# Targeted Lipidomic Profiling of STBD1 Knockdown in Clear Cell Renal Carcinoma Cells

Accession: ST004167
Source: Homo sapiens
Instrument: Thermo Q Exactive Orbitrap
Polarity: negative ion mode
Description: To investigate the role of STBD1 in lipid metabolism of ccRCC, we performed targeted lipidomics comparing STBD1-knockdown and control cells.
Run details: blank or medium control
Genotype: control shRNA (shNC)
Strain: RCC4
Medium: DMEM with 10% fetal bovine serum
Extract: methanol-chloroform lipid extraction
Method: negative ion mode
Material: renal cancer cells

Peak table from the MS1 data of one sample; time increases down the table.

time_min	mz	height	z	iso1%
13.03	421.227	3.0e4	-	-
13.03	471.333	2.9e4	-	-
13.03	716.842	2.7e4	-	-
13.03	250.981	2.6e4	-	-
13.03	402.885	2.5e4	-	-
13.03	438.874	2.3e4	-	-
13.03	257.939	2.3e4	-	-
13.03	440.889	2.0e4	-	-
13.03	508.877	1.9e4	-	-
13.06	582.881	9.7e4	-	-
13.06	868.605	7.6e4	-	-
13.06	718.638	7.4e4	-	-
13.06	572.853	6.1e4	-	-
13.06	333.938	5.4e4	-	-
13.06	436.877	4.6e4	-	-
13.06	667.514	4.6e4	-	-
13.06	718.856	4.0e4	-	-
13.06	604.872	3.3e4	-	-
13.06	946.581	3.2e4	-	-
13.06	400.910	2.3e4	-	-
13.06	323.910	2.1e4	-	-
13.08	714.844	6.0e4	-	-
13.08	708.607	5.5e4	-	-
13.08	728.642	3.9e4	-	-
13.08	850.785	3.4e4	1	72
13.08	947.772	3.4e4	-	-
13.11	850.632	4.5e4	1	51
13.14	646.616	2.0e4	-	-
13.14	833.615	1.3e4	-	-
13.17	887.725	1.1e4	-	-
13.17	297.207	1.1e4	-	-
13.19	1365.978	1.2e4	-	-
13.19	867.716	1.2e4	-	-
13.19	313.202	1.1e4	-	-
13.22	861.709	1.1e5	1	46
13.22	634.890	1.2e4	-	-
13.25	365.888	1.2e4	-	-
13.28	341.270	1.4e4	-	-
13.28	930.700	1.2e4	-	-
13.31	874.691	7.6e4	-	-
13.31	952.707	4.1e4	-	-
13.31	824.771	3.4e4	-	-
13.31	776.815	2.0e4	-	-
13.31	698.799	1.7e4	-	-
13.31	863.714	1.6e4	-	-
13.31	691.538	1.6e4	-	-
13.31	511.885	1.3e4	-	-
13.31	597.857	1.0e4	-	-
13.33	762.623	6.6e4	-	-
13.33	248.985	3.0e4	-	-
13.33	605.889	2.2e4	-	-
13.33	215.165	1.6e4	-	-
13.33	299.919	1.4e4	-	-
13.33	458.867	1.3e4	-	-
13.36	506.862	1.9e4	-	-
13.36	511.854	1.8e4	-	-
13.36	370.887	1.8e4	-	-
13.36	574.850	1.8e4	-	-
13.36	532.867	1.6e4	-	-
13.36	798.809	1.5e4	-	-
13.36	316.958	1.4e4	-	-
13.36	842.789	1.2e4	-	-
13.36	372.902	1.2e4	-	-
13.36	949.777	1.1e4	-	-
13.36	283.228	1.1e4	-	-
13.36	712.839	1.1e4	-	-
13.39	702.541	8.5e4	1	28
13.39	892.625	8.0e4	1	56
13.39	916.662	7.8e4	1	60
13.39	812.700	7.1e4	-	-
13.39	984.649	4.1e4	-	-
13.39	919.666	1.8e4	-	-
13.39	424.834	1.5e4	-	-
13.39	299.961	1.4e4	-	-
13.39	422.837	1.4e4	-	-
13.39	760.842	1.3e4	-	-
13.39	918.807	1.3e4	-	-
13.39	277.145	1.3e4	-	-
13.39	208.065	1.3e4	-	-
13.39	312.885	1.3e4	-	-
13.39	642.838	1.3e4	-	-
13.39	710.826	1.2e4	-	-
13.39	922.819	1.2e4	-	-
13.39	328.904	1.2e4	-	-
13.39	457.318	1.2e4	-	-
13.39	255.124	1.2e4	-	-
13.39	309.208	1.1e4	-	-
13.39	497.848	1.1e4	-	-
13.39	281.213	1.1e4	-	-
13.39	239.093	1.1e4	-	-
13.39	614.839	1.0e4	-	-
13.41	663.847	1.6e4	-	-
13.41	267.848	1.4e4	-	-
13.41	344.136	1.3e4	-	-
13.41	928.836	1.2e4	-	-
13.41	530.868	1.2e4	-	-
13.41	327.254	1.1e4	-	-
13.41	657.889	1.1e4	-	-
13.41	988.661	1.1e4	-	-
13.41	230.900	1.1e4	-	-
13.41	734.832	1.0e4	-	-
13.41	398.887	1.0e4	-	-
13.44	738.663	2.7e4	-	-
13.44	728.634	2.4e4	-	-
13.44	758.644	1.8e4	-	-
13.44	257.212	1.5e4	-	-
13.44	692.854	1.4e4	-	-
13.44	355.159	1.1e4	-	-
13.47	723.627	4.3e4	-	-
13.47	820.614	4.3e4	1	61
13.47	729.637	2.8e4	-	-
13.47	840.649	1.4e4	-	-
13.49	712.650	5.1e4	-	-
13.49	702.618	4.4e4	-	-
13.49	852.646	1.3e4	-	-
13.52	980.778	1.1e4	-	-
13.55	794.598	1.1e5	1	59
13.55	860.675	7.6e4	1	45
13.55	714.542	6.2e4	1	52
13.55	938.692	3.5e4	-	-
13.55	887.694	2.0e4	-	-
13.55	226.963	1.5e4	-	-
13.55	597.857	1.1e4	-	-
13.57	784.624	3.5e4	1	53
13.57	700.602	2.6e4	-	-
13.57	814.634	2.6e4	-	-
13.57	710.632	2.6e4	-	-
13.57	443.898	1.3e4	-	-
13.57	830.592	1.1e4	-	-
13.57	433.875	1.1e4	-	-
13.60	1046.774	4.5e4	1	77
13.60	835.802	1.5e4	-	-
13.63	762.774	1.2e4	-	-
13.66	840.790	1.6e4	-	-
13.71	671.565	2.5e4	-	-
13.71	217.865	1.6e4	-	-
13.71	575.864	1.6e4	-	-
13.71	624.866	1.5e4	-	-
13.71	630.812	1.4e4	-	-
13.71	226.967	1.2e4	-	-
13.71	844.802	1.2e4	-	-
13.71	307.852	1.1e4	-	-
13.71	227.894	1.1e4	-	-
13.71	908.778	1.0e4	-	-
13.74	823.767	5.0e4	-	-
13.74	703.547	3.3e4	-	-
13.74	712.579	2.9e4	-	-
13.74	730.566	1.9e4	-	-
13.74	859.692	1.8e4	-	-
13.74	267.197	1.6e4	-	-
13.74	600.854	1.2e4	-	-
13.74	826.767	1.2e4	-	-
13.74	1085.780	1.1e4	-	-
13.77	786.639	2.3e4	1	54
13.77	229.181	1.2e4	-	-
13.77	377.273	1.1e4	-	-
13.80	317.831	1.6e4	-	-
13.80	488.886	1.2e4	-	-
13.82	708.652	4.1e4	-	-
13.82	942.718	4.0e4	1	68
13.82	675.497	1.2e4	-	-
13.85	764.772	1.2e4	-	-
13.85	1010.706	1.1e4	-	-
13.88	872.720	3.5e4	-	-
13.88	699.626	3.1e4	1	51
13.88	315.834	2.1e4	-	-
13.88	1006.785	2.0e4	1	77
13.88	673.876	1.6e4	-	-
13.88	379.269	1.4e4	-	-
13.88	984.690	1.3e4	-	-
13.90	682.636	7.6e4	1	46
13.90	672.608	7.4e4	1	46
13.90	1465.971	1.3e4	-	-
13.90	463.897	1.0e4	-	-
13.93	626.800	1.9e4	-	-
13.93	643.851	1.6e4	-	-
13.96	854.664	6.1e4	1	65
13.96	598.856	1.1e4	-	-
13.99	640.841	3.5e4	-	-
13.99	922.653	2.2e4	-	-
13.99	325.907	1.2e4	-	-
14.01	666.511	9.0e4	-	-
14.01	646.857	8.5e4	-	-
14.01	952.707	7.4e4	-	-
14.01	916.701	6.0e4	-	-
14.01	504.865	5.9e4	-	-
14.01	668.613	5.5e4	-	-
14.01	315.254	4.6e4	-	-
14.01	526.854	2.8e4	-	-
14.01	673.482	2.7e4	1	51
14.01	255.197	2.6e4	-	-
14.01	443.866	2.4e4	-	-
14.01	255.124	1.7e4	-	-
14.01	560.885	1.7e4	-	-
14.01	522.915	1.7e4	-	-
14.01	890.685	1.6e4	-	-
14.01	206.942	1.4e4	-	-
14.01	426.849	1.4e4	-	-
14.04	793.553	1.0e5	1	49
14.04	724.873	8.1e4	-	-
